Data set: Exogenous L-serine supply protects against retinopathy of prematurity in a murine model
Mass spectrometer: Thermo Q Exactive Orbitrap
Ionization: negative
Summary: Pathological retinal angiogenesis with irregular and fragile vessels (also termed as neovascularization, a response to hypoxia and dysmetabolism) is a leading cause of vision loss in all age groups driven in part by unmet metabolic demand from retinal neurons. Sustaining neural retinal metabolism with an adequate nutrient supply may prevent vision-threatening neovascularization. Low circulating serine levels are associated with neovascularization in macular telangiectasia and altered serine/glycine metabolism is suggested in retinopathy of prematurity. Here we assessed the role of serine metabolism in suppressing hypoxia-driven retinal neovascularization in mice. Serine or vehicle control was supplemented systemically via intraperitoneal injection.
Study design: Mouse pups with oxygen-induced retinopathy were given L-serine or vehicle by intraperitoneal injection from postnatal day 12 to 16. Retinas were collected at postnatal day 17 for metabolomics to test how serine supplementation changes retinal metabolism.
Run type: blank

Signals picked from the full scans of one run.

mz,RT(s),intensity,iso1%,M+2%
214.9679,652,7.9e3,-,-
190.9294,652,7.0e3,-,-
256.9017,652,6.5e3,-,-
84.4548,652,5.9e3,-,-
173.9607,652,5.6e3,-,-
195.9381,653,1.5e4,-,-
300.9032,653,9.6e3,-,-
152.9698,653,9.6e3,-,-
210.9126,655,1.9e4,-,-
191.0184,655,1.6e4,-,-
192.9020,655,9.4e3,-,-
197.9964,655,9.2e3,-,-
172.9278,655,8.7e3,-,-
178.9327,655,8.5e3,-,-
316.8770,655,7.0e3,-,-
166.9561,655,6.9e3,-,-
180.9568,655,6.4e3,-,-
181.0704,656,1.3e4,-,-
73.0282,656,9.1e3,-,-
216.9205,657,1.2e4,-,-
195.0286,657,5.6e3,-,-
87.0075,659,7.3e3,-,-
172.0239,659,6.8e3,-,-
84.0191,659,6.1e3,-,-
182.9957,660,6.0e3,-,-
140.0451,660,5.4e3,-,-
149.0456,661,1.2e4,-,-
163.0235,661,1.2e4,-,-
161.0076,661,1.1e4,-,-
334.9375,663,1.4e4,-,-
76.9812,664,9.8e3,-,-
144.9741,664,6.3e3,-,-
88.0392,664,5.4e3,-,-
183.0103,666,7.6e3,-,-
338.8591,666,5.7e3,-,-
175.0613,667,2.3e4,-,-
158.0458,667,1.2e4,-,-
241.0832,667,5.9e3,-,-
187.0614,668,1.1e4,-,-
216.9206,668,1.1e4,-,-
